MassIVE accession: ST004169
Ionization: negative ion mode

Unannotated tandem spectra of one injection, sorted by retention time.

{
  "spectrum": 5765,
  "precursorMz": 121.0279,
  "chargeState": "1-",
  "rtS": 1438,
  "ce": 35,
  "peak_mz": [65.9971, 67.0004, 71.0316, 79.9559, 93.0330, 94.0283, 94.9915, 121.0281],
  "RelativeIntensity": [46, 2, 1, 5, 3, 3, 7, 100]
}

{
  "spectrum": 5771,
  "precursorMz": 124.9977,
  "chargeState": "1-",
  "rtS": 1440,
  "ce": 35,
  "peak_mz": [60.0639, 80.0994, 106.1256, 124.9978],
  "RelativeIntensity": [1, 1, 1, 100]
}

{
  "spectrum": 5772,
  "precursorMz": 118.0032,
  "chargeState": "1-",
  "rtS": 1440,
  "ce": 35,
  "peak_mz": [65.9970, 118.0032],
  "RelativeIntensity": [7, 100]
}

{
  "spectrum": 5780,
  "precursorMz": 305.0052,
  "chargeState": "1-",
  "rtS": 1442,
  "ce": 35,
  "peak_mz": [65.9970, 102.0082, 114.0082, 118.0034, 126.0081, 142.0032, 157.9981, 166.0144, 169.0140, 178.0145, 179.0222, 181.0138, 190.0143, 194.0097, 206.0093, 207.0173, 213.0038, 217.0256, 233.0207, 234.0047, 261.0157, 263.0677],
  "RelativeIntensity": [8, 7, 10, 3, 3, 3, 10, 3, 13, 42, 8, 2, 6, 2, 9, 64, 4, 38, 33, 100, 16, 4]
}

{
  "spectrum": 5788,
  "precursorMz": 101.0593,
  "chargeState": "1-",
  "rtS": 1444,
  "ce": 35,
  "peak_mz": [56.9944, 58.0283, 60.0077, 60.9917, 73.0278, 101.0593],
  "RelativeIntensity": [1, 1, 3, 16, 1, 100]
}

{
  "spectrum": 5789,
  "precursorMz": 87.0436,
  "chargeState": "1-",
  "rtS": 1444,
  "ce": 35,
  "peak_mz": [87.0073, 87.0186, 87.0436],
  "RelativeIntensity": [2, 1, 100]
}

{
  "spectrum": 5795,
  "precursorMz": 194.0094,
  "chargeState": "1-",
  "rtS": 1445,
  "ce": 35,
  "peak_mz": [65.9971, 102.0083, 118.0031, 142.0031, 164.0112, 166.0146, 194.0094],
  "RelativeIntensity": [100, 45, 2, 3, 2, 3, 65]
}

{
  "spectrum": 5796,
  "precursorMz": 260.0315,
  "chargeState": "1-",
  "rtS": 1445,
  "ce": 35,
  "peak_mz": [190.0144, 206.0094, 217.0255, 260.0322],
  "RelativeIntensity": [100, 5, 38, 3]
}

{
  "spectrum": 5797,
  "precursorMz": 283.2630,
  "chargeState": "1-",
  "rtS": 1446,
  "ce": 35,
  "peak_mz": [190.0139, 217.0257, 229.0261, 256.0368, 283.2631],
  "RelativeIntensity": [1, 1, 1, 4, 100]
}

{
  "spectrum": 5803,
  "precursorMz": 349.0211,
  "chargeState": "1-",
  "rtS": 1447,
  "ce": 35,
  "peak_mz": [157.0142, 165.0192, 190.0143, 206.0097, 266.0211, 293.0319, 294.0155, 321.0262, 349.0200],
  "RelativeIntensity": [6, 100, 8, 4, 10, 13, 23, 11, 28]
}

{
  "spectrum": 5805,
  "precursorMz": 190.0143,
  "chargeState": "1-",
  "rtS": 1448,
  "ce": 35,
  "peak_mz": [65.9968, 114.0081, 136.0135, 136.9977, 164.0094, 190.0145],
  "RelativeIntensity": [1, 2, 1, 1, 1, 100]
}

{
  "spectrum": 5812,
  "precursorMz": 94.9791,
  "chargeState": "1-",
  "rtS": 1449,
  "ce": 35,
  "peak_mz": [76.9685, 94.9791],
  "RelativeIntensity": [100, 62]
}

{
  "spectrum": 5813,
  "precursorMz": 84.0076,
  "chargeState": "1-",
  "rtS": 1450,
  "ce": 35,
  "peak_mz": [51.6420, 51.8129, 53.9602, 60.8325, 66.6064, 84.0075],
  "RelativeIntensity": [20, 17, 20, 25, 22, 100]
}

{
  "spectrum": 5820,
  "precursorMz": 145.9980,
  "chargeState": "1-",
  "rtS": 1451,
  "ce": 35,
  "peak_mz": [65.9970, 67.0004, 102.0082, 119.0065, 145.9981],
  "RelativeIntensity": [100, 3, 9, 2, 45]
}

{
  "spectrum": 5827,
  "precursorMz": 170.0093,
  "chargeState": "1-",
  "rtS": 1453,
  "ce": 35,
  "peak_mz": [65.9970, 67.0003, 89.0132, 90.0081, 96.9585, 102.0082, 114.0081, 116.0238, 118.0033, 125.0954, 126.0993, 127.0749, 128.0112, 131.0108, 142.0032, 142.1225, 142.9638, 143.0066, 144.0188, 153.0905, 156.0066, 170.0099],
  "RelativeIntensity": [65, 14, 16, 18, 10, 19, 13, 13, 63, 7, 12, 16, 7, 8, 8, 14, 51, 8, 100, 12, 6, 63]
}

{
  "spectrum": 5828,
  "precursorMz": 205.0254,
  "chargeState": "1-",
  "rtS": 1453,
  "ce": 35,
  "peak_mz": [65.9970, 89.0127, 89.9968, 90.0083, 90.0161, 102.0082, 117.0077, 126.0083, 133.9980, 149.9930, 161.0182, 161.9927, 177.9882, 178.0144, 179.0188, 205.0254],
  "RelativeIntensity": [2, 2, 2, 8, 2, 53, 2, 2, 26, 19, 3, 2, 5, 81, 2, 100]
}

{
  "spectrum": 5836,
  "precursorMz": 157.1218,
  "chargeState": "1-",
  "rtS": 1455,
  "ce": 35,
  "peak_mz": [83.0121, 102.0083, 113.0594, 113.0954, 130.0032, 157.1219],
  "RelativeIntensity": [1, 39, 2, 1, 9, 100]
}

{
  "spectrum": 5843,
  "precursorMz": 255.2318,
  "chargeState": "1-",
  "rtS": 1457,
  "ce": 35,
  "peak_mz": [229.0264, 255.2318],
  "RelativeIntensity": [1, 100]
}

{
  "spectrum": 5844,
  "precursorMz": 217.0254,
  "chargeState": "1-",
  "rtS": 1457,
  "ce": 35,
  "peak_mz": [190.0144, 191.0180, 217.0255],
  "RelativeIntensity": [100, 2, 25]
}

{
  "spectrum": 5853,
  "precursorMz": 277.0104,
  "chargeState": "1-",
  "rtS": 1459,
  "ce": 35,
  "peak_mz": [102.0078, 178.0146, 190.0145, 206.0095, 207.0128, 277.0097],
  "RelativeIntensity": [3, 5, 5, 100, 9, 14]
}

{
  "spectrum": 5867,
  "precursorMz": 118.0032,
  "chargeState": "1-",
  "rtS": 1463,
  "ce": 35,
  "peak_mz": [65.9970, 118.0032],
  "RelativeIntensity": [8, 100]
}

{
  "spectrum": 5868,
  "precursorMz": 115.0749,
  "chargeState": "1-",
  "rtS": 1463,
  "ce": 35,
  "peak_mz": [59.0122, 63.9679, 71.0123, 71.0487, 73.0391, 74.0230, 87.0549, 89.0129, 97.0280, 98.0235, 115.0749],
  "RelativeIntensity": [3, 1, 1, 17, 1, 1, 1, 2, 2, 1, 100]
}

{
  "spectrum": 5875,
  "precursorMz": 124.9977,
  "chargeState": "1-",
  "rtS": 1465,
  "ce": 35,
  "peak_mz": [75.0976, 75.9486, 81.0079, 124.9978],
  "RelativeIntensity": [1, 1, 1, 100]
}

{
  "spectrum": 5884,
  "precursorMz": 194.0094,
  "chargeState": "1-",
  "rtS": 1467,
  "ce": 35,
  "peak_mz": [65.9970, 102.0082, 142.0031, 164.0111, 166.0143, 194.0093],
  "RelativeIntensity": [100, 47, 3, 3, 3, 68]
}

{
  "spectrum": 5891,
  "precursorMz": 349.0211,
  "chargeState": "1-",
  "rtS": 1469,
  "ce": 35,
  "peak_mz": [157.0142, 165.0192, 190.0144, 206.0097, 266.0213, 293.0319, 294.0156, 321.0262, 349.0198],
  "RelativeIntensity": [6, 100, 8, 5, 11, 13, 23, 10, 26]
}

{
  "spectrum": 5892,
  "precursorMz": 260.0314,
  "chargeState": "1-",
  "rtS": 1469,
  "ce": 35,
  "peak_mz": [190.0144, 206.0095, 217.0255],
  "RelativeIntensity": [100, 5, 37]
}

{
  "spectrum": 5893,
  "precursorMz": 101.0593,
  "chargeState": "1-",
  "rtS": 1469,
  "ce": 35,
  "peak_mz": [56.9943, 57.0331, 58.0285, 60.0077, 60.9917, 73.0279, 101.0593],
  "RelativeIntensity": [1, 1, 1, 3, 26, 1, 100]
}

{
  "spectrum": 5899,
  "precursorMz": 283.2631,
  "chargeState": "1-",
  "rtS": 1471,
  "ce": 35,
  "peak_mz": [190.0138, 217.0263, 229.0245, 256.0369, 283.2630],
  "RelativeIntensity": [1, 1, 1, 4, 100]
}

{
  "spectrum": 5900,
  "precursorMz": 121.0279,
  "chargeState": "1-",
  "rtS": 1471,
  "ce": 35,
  "peak_mz": [65.9971, 79.9559, 93.0331, 94.0283, 94.9914, 121.0280],
  "RelativeIntensity": [56, 5, 3, 5, 2, 100]
}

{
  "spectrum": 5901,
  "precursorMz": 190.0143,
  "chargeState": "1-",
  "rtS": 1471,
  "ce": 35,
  "peak_mz": [65.9971, 114.0081, 136.0136, 136.9974, 164.0098, 190.0145],
  "RelativeIntensity": [1, 2, 1, 1, 1, 100]
}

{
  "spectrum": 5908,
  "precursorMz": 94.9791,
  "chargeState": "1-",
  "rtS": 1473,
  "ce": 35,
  "peak_mz": [76.9686, 94.9792],
  "RelativeIntensity": [100, 64]
}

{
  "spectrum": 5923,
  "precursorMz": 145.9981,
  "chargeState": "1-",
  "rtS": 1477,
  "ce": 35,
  "peak_mz": [65.9971, 67.0004, 102.0082, 119.0069, 145.9981],
  "RelativeIntensity": [100, 3, 8, 3, 43]
}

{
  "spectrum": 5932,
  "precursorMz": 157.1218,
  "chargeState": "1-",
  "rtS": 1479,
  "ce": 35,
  "peak_mz": [83.0124, 102.0082, 113.0593, 113.0957, 130.0032, 157.1219],
  "RelativeIntensity": [2, 47, 3, 2, 13, 100]
}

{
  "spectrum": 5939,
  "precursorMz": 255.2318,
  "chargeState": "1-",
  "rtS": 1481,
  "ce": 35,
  "peak_mz": [255.2319, 255.2867],
  "RelativeIntensity": [100, 1]
}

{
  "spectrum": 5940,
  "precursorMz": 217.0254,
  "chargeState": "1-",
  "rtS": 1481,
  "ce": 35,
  "peak_mz": [190.0144, 217.0255],
  "RelativeIntensity": [100, 24]
}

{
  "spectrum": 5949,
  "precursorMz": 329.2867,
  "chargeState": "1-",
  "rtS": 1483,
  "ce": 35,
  "peak_mz": [74.9892, 92.9999, 165.0195, 179.0219, 180.0302, 190.0139, 191.0177, 208.0249, 258.0159, 259.0373, 266.0208, 278.0211, 295.2464, 301.0296, 304.0255, 311.2764, 313.2557, 329.2868],
  "RelativeIntensity": [4, 8, 1, 1, 1, 3, 1, 1, 5, 1, 1, 2, 1, 1, 1, 9, 3, 100]
}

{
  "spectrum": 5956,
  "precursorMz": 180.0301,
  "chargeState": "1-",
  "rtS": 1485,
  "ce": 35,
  "peak_mz": [65.0131, 65.9969, 66.0164, 67.0002, 109.0026, 109.0221, 110.0062, 126.0083, 136.0141, 137.0179, 153.0193, 180.0301],
  "RelativeIntensity": [3, 2, 2, 1, 2, 1, 2, 8, 1, 1, 3, 100]
}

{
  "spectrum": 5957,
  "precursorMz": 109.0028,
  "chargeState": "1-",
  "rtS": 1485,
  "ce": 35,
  "peak_mz": [64.0052, 65.0131, 65.9971, 81.9920, 109.0028],
  "RelativeIntensity": [4, 60, 100, 8, 18]
}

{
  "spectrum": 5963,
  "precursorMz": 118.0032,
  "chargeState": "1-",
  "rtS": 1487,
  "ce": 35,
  "peak_mz": [65.9971, 105.8645, 118.0032],
  "RelativeIntensity": [8, 1, 100]
}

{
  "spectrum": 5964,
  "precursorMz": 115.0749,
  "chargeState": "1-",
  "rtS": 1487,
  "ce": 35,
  "peak_mz": [57.9143, 59.0124, 65.0461, 71.0123, 71.0487, 73.0391, 74.0231, 89.0130, 97.0280, 98.0234, 115.0749],
  "RelativeIntensity": [1, 6, 1, 2, 31, 1, 2, 3, 4, 1, 100]
}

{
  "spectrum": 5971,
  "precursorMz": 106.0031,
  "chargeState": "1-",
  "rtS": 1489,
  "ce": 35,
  "peak_mz": [63.9610, 64.0052, 64.0179, 64.9704, 65.0130, 65.9970, 71.0063, 78.9845, 106.0028],
  "RelativeIntensity": [14, 14, 48, 7, 100, 11, 6, 13, 22]
}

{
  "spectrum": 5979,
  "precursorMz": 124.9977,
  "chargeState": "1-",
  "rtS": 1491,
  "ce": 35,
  "peak_mz": [81.0078, 112.9493, 124.9978],
  "RelativeIntensity": [2, 1, 100]
}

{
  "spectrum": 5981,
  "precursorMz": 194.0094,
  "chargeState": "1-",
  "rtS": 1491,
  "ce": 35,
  "peak_mz": [65.9971, 90.0083, 102.0083, 142.0033, 164.0110, 166.0145, 194.0094],
  "RelativeIntensity": [100, 2, 47, 3, 2, 3, 63]
}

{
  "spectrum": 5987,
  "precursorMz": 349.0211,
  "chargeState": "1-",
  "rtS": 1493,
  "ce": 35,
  "peak_mz": [157.0141, 165.0193, 180.0302, 190.0143, 206.0097, 266.0210, 293.0319, 294.0154, 321.0262, 349.0198],
  "RelativeIntensity": [5, 100, 2, 8, 6, 11, 13, 23, 10, 26]
}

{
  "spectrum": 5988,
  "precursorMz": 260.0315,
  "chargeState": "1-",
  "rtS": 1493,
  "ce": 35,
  "peak_mz": [190.0145, 206.0096, 217.0256, 260.0317],
  "RelativeIntensity": [100, 4, 38, 2]
}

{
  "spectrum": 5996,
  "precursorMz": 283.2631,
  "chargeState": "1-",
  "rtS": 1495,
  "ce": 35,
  "peak_mz": [190.0148, 229.0242, 256.0367, 283.2630],
  "RelativeIntensity": [1, 1, 4, 100]
}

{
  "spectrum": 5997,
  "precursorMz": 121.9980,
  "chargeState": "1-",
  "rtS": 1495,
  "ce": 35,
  "peak_mz": [62.8914, 65.9969, 66.0332, 67.0004, 79.9554, 94.0283, 121.9982],
  "RelativeIntensity": [5, 18, 8, 12, 10, 45, 100]
}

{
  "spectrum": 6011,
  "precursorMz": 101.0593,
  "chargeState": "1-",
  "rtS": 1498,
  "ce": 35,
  "peak_mz": [56.9944, 58.0283, 60.0077, 60.9917, 73.0280, 101.0593],
  "RelativeIntensity": [2, 1, 7, 52, 3, 100]
}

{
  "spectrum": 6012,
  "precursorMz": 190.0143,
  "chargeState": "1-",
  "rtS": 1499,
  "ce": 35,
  "peak_mz": [65.9969, 114.0080, 136.0139, 136.9975, 164.0096, 190.0145],
  "RelativeIntensity": [1, 2, 1, 1, 1, 100]
}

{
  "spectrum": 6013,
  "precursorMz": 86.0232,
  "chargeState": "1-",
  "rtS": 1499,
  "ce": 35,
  "peak_mz": [52.9430, 59.0123, 86.0232],
  "RelativeIntensity": [1, 2, 100]
}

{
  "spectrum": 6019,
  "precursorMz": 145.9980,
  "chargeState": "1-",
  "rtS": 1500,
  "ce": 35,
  "peak_mz": [65.9971, 67.0005, 102.0083, 119.0070, 145.9981],
  "RelativeIntensity": [100, 3, 8, 3, 42]
}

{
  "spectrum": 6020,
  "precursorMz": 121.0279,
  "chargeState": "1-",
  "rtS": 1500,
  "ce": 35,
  "peak_mz": [65.9970, 67.0004, 70.0283, 71.0318, 79.9559, 93.0331, 94.0283, 94.9915, 121.0281],
  "RelativeIntensity": [56, 1, 1, 2, 5, 4, 5, 3, 100]
}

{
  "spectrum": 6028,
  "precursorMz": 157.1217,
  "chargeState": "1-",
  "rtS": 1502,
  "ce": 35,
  "peak_mz": [83.0123, 102.0083, 113.0592, 113.0956, 130.0032, 157.1219],
  "RelativeIntensity": [2, 63, 6, 2, 17, 100]
}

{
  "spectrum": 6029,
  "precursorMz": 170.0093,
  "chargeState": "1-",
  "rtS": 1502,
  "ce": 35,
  "peak_mz": [65.9970, 67.0003, 89.0129, 90.0080, 96.9586, 100.9864, 102.0082, 114.0082, 116.0238, 118.0031, 125.0955, 126.0993, 127.0157, 127.0748, 128.0114, 131.0108, 142.1221, 142.9636, 143.0065, 144.0188, 153.0906, 170.0100],
  "RelativeIntensity": [73, 9, 13, 11, 10, 16, 24, 11, 12, 62, 7, 10, 9, 20, 7, 9, 14, 60, 12, 100, 14, 62]
}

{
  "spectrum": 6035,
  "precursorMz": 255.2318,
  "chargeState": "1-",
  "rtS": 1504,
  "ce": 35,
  "peak_mz": [255.2320, 255.2867],
  "RelativeIntensity": [100, 1]
}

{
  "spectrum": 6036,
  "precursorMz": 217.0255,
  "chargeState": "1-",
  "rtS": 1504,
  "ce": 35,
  "peak_mz": [190.0145, 191.0180, 217.0256],
  "RelativeIntensity": [100, 2, 25]
}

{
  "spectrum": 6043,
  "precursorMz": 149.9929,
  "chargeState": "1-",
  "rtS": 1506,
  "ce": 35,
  "peak_mz": [65.9969, 97.9866, 106.0032, 121.9981, 149.9929],
  "RelativeIntensity": [3, 4, 87, 17, 100]
}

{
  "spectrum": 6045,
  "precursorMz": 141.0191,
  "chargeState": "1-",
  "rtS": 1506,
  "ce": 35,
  "peak_mz": [65.0130, 65.9971, 90.0081, 97.0644, 114.0082, 115.0119, 115.9330, 141.0190],
  "RelativeIntensity": [19, 3, 4, 2, 100, 4, 12, 73]
}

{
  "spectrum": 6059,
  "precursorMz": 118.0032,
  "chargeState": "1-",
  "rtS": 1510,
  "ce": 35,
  "peak_mz": [65.9970, 89.1110, 118.0032],
  "RelativeIntensity": [8, 1, 100]
}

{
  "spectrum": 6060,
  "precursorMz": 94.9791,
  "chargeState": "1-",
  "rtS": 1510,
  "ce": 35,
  "peak_mz": [76.9685, 94.9791],
  "RelativeIntensity": [100, 70]
}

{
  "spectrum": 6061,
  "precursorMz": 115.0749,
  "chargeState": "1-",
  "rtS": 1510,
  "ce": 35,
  "peak_mz": [59.0124, 71.0123, 71.0487, 72.0521, 73.0279, 73.0393, 74.0233, 87.0549, 89.0129, 97.0280, 97.0390, 98.0234, 115.0749],
  "RelativeIntensity": [8, 1, 47, 1, 1, 1, 2, 1, 5, 6, 1, 1, 100]
}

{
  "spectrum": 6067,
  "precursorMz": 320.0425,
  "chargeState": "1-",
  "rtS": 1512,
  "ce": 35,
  "peak_mz": [112.9978, 140.0239, 141.0192, 165.0193, 180.0173, 180.0309, 190.0145, 203.0220, 222.0047, 241.0260, 255.0284, 266.0205, 268.0368, 279.0285, 293.0062, 293.0323, 304.0240, 320.0426],
  "RelativeIntensity": [1, 1, 1, 24, 1, 1, 11, 1, 1, 1, 2, 4, 1, 2, 1, 20, 9, 100]
}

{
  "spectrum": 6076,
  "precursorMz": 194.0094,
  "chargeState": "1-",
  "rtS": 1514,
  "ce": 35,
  "peak_mz": [65.9971, 102.0083, 142.0029, 164.0114, 166.0143, 194.0094],
  "RelativeIntensity": [100, 45, 3, 3, 3, 67]
}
